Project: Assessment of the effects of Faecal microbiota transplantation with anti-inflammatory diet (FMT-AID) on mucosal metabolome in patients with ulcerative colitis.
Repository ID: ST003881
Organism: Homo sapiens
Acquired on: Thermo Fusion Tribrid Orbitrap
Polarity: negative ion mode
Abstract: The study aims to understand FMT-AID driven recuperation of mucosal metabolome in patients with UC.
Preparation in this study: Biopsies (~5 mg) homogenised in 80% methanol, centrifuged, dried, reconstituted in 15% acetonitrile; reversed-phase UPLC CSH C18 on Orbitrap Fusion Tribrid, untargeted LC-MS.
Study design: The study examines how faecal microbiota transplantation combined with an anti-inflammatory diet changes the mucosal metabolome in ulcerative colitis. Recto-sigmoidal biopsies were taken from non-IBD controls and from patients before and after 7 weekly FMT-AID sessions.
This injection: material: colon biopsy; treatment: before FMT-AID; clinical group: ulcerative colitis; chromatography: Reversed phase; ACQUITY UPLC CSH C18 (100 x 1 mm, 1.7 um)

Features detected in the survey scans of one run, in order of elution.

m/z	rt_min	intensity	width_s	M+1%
257.0281	2.17	1.9e4	14	-
201.9970	2.17	1.8e4	21	-
236.9782	2.17	1.4e4	21	-
234.9626	2.17	1.4e4	21	-
172.0615	2.17	1.3e4	98	-
214.9963	2.17	1.2e4	20	-
256.0441	2.17	1.2e4	20	-
246.9774	2.17	1.2e4	14	-
256.9374	2.17	1.1e4	20	-
391.0214	2.17	8.8e3	16	-
272.9608	2.17	7.9e3	23	-
276.9944	2.17	7.4e3	11	-
347.0314	2.17	7.3e3	14	-
311.9244	2.17	7.2e3	14	-
361.0891	2.20	7.8e4	30	-
99.0086	2.20	6.1e4	23	-
231.0148	2.20	6.0e4	20	-
200.9718	2.20	3.9e4	20	-
161.0091	2.20	3.8e4	25	-
212.9807	2.20	3.1e4	23	-
247.0937	2.20	2.7e4	39	-
261.9419	2.20	2.6e4	18	-
117.0216	2.20	2.3e4	16	-
216.9446	2.20	2.0e4	21	-
268.9592	2.20	1.9e4	16	-
236.9688	2.20	1.8e4	20	-
214.9289	2.20	1.6e4	20	-
124.9913	2.20	1.6e4	89	-
234.9531	2.20	1.4e4	27	-
254.9216	2.20	9.0e3	11	-
148.0436	2.20	7.1e3	12	-
85.0293	2.20	6.7e3	14	-
359.0734	2.23	1.1e5	39	16
269.0529	2.23	3.8e4	14	-
151.0291	2.23	2.7e4	20	-
252.9968	2.23	2.7e4	20	-
291.0349	2.23	2.6e4	12	-
151.0221	2.23	2.2e4	20	-
250.9515	2.26	4.6e4	14	-
289.0193	2.26	4.0e4	14	-
249.0032	2.26	3.6e4	12	-
303.0597	2.26	3.2e4	11	-
250.9787	2.26	2.9e4	27	-
151.0296	2.26	2.4e4	16	-
312.9492	2.26	2.4e4	27	-
151.0467	2.26	2.3e4	11	-
108.0202	2.26	2.2e4	16	-
150.0182	2.26	1.3e4	11	-
115.0168	2.26	1.3e4	25	-
115.0012	2.26	1.2e4	20	-
270.9852	2.26	1.1e4	18	-
183.9944	2.26	1.0e4	21	-
290.9442	2.26	7.9e3	12	-
152.0231	2.29	6.7e4	14	-
395.0959	2.29	4.0e4	23	-
267.0373	2.29	3.7e4	14	-
280.9842	2.29	3.4e4	18	-
227.0538	2.29	2.8e4	16	-
236.0039	2.29	2.4e4	14	-
287.0012	2.29	2.1e4	18	-
270.9756	2.29	1.8e4	16	-
204.0336	2.29	1.8e4	21	-
383.0846	2.29	1.6e4	23	-
348.9715	2.29	9.6e3	12	-
248.9937	2.29	8.7e3	7	-
275.0887	2.29	8.6e3	18	-
396.1163	2.29	7.4e3	7	-
187.0028	2.29	7.0e3	9	-
151.0226	2.32	2.6e4	21	-
151.0459	2.32	2.4e4	12	-
151.0060	2.32	1.8e4	12	-
155.0461	2.32	1.6e4	16	-
296.9567	2.32	1.0e4	25	-
118.9984	2.35	1.2e4	105	-
246.0620	2.35	1.0e4	16	-
352.1140	2.35	6.6e3	12	-
405.0666	2.35	6.6e3	9	-
72.9929	2.38	5.3e4	152	-
312.0951	2.38	4.8e4	41	-
91.0129	2.38	4.1e4	21	-
90.9946	2.38	2.9e4	12	-
273.0731	2.38	1.7e4	28	-
115.0206	2.38	1.7e4	153	-
116.9422	2.38	8.2e3	96	-
75.0157	2.38	6.8e3	73	-
157.0141	2.41	5.2e4	12	-
360.1527	2.41	4.8e4	20	16
251.9764	2.41	2.3e4	16	-
166.0145	2.41	2.0e4	108	-
234.9862	2.41	1.3e4	37	-
329.0853	2.41	8.7e3	11	-
168.0063	2.41	7.5e3	34	-
217.0830	2.41	6.7e3	23	-
310.0247	2.44	4.5e4	12	-
456.0839	2.44	2.4e4	12	-
378.0122	2.44	2.0e4	12	-
418.0969	2.44	1.6e4	35	-
189.0213	2.44	1.2e4	110	-
318.0607	2.44	9.1e3	18	-
231.0987	2.44	8.2e3	21	-
161.8939	2.44	8.2e3	14	-
478.0659	2.44	8.2e3	7	-
101.0050	2.44	7.3e3	36	-
385.0093	2.44	7.1e3	11	-
189.0404	2.47	1.0e5	18	9
88.0402	2.47	7.2e4	20	-
383.1226	2.47	5.1e4	9	25
316.0415	2.47	4.9e4	12	-
324.9886	2.47	1.8e4	12	-
300.0256	2.47	1.5e4	14	-
370.9967	2.47	1.2e4	39	-
166.9751	2.47	6.8e3	12	-
88.9879	2.50	7.8e4	108	-
209.0568	2.50	7.1e4	14	-
327.9971	2.50	1.2e4	12	-
110.9756	2.50	7.7e3	25	-
198.0384	2.53	5.5e4	18	-
142.0508	2.53	5.2e4	39	-
90.9941	2.53	4.4e4	21	-
89.0152	2.53	2.2e4	23	-
260.0090	2.53	1.3e4	21	-
98.0246	2.53	1.3e4	348	-
243.0693	2.53	1.2e4	14	-
175.0611	2.53	1.0e4	34	-
116.9145	2.53	7.9e3	50	-
133.0312	2.53	7.4e3	20	-
75.0015	2.53	7.3e3	43	-
158.8930	2.53	6.9e3	30	-
374.1207	2.56	8.9e4	14	18
341.0391	2.56	4.4e4	25	-
331.0785	2.56	1.7e4	18	-
554.1237	2.56	1.6e4	21	-
289.0581	2.56	1.3e4	16	-
237.0882	2.56	1.1e4	37	-
299.1350	2.56	1.0e4	9	-
289.0146	2.56	9.7e3	12	-
243.0213	2.56	8.9e3	9	-
347.1098	2.56	7.7e3	7	-
333.0941	2.59	1.0e5	14	15
360.9982	2.59	7.7e4	20	13
341.0299	2.59	6.5e4	16	-
357.0554	2.59	4.9e4	14	-
319.0784	2.59	4.4e4	18	-
379.0373	2.59	4.3e4	14	-
511.1433	2.59	2.4e4	20	-
110.0246	2.59	1.9e4	39	-
244.0595	2.59	1.5e4	16	-
269.0589	2.59	1.5e4	12	-
200.0565	2.59	1.5e4	25	-
307.0552	2.59	1.2e4	32	-
455.9724	2.59	1.1e4	16	-
373.0203	2.59	9.1e3	14	-
328.0329	2.59	8.7e3	11	-
75.0096	2.59	6.9e3	23	-
387.9849	2.62	4.7e4	16	-
276.0177	2.62	3.1e4	32	-
278.0182	2.62	2.9e4	30	-
473.0741	2.62	2.7e4	11	-
284.0257	2.62	2.1e4	32	-
360.0991	2.62	2.1e4	28	-
167.0349	2.62	2.0e4	16	-
370.9979	2.62	1.8e4	20	-
226.9276	2.62	1.5e4	124	-
290.0649	2.62	1.5e4	23	-
363.1074	2.62	1.3e4	28	-
243.0551	2.62	1.2e4	7	-
319.0361	2.62	1.0e4	21	-
412.0611	2.62	1.0e4	30	-
289.1225	2.62	9.5e3	9	-
438.9853	2.62	9.4e3	9	-
399.0795	2.62	8.4e3	14	-
326.9813	2.62	8.1e3	9	-
243.1043	2.62	7.8e3	9	-
450.9735	2.62	7.1e3	9	-
522.9950	2.62	6.6e3	11	-
275.0100	2.65	8.9e4	51	7
130.0872	2.65	8.4e4	80	-
321.0154	2.65	6.6e4	34	12
164.9569	2.65	5.3e4	121	-
406.1047	2.65	4.6e4	14	-
91.0130	2.65	4.1e4	23	-
90.9935	2.65	3.1e4	11	-
389.0029	2.65	2.4e4	28	-
89.0334	2.65	2.1e4	28	-
260.0454	2.65	1.7e4	28	-
474.0919	2.65	1.4e4	12	-
231.0200	2.65	1.3e4	32	-
202.0722	2.65	1.2e4	23	-
326.9719	2.65	1.2e4	48	-
318.9996	2.65	1.2e4	34	-
280.0137	2.65	1.0e4	43	-
317.0209	2.65	9.0e3	7	-
248.9096	2.65	8.0e3	67	-
346.0057	2.65	7.9e3	16	-
105.0171	2.68	3.9e4	92	-
342.9973	2.68	1.4e4	30	-
340.9931	2.68	1.4e4	160	-
196.9853	2.68	1.3e4	53	-
324.9925	2.68	1.2e4	14	-
195.0511	2.68	7.4e3	60	-
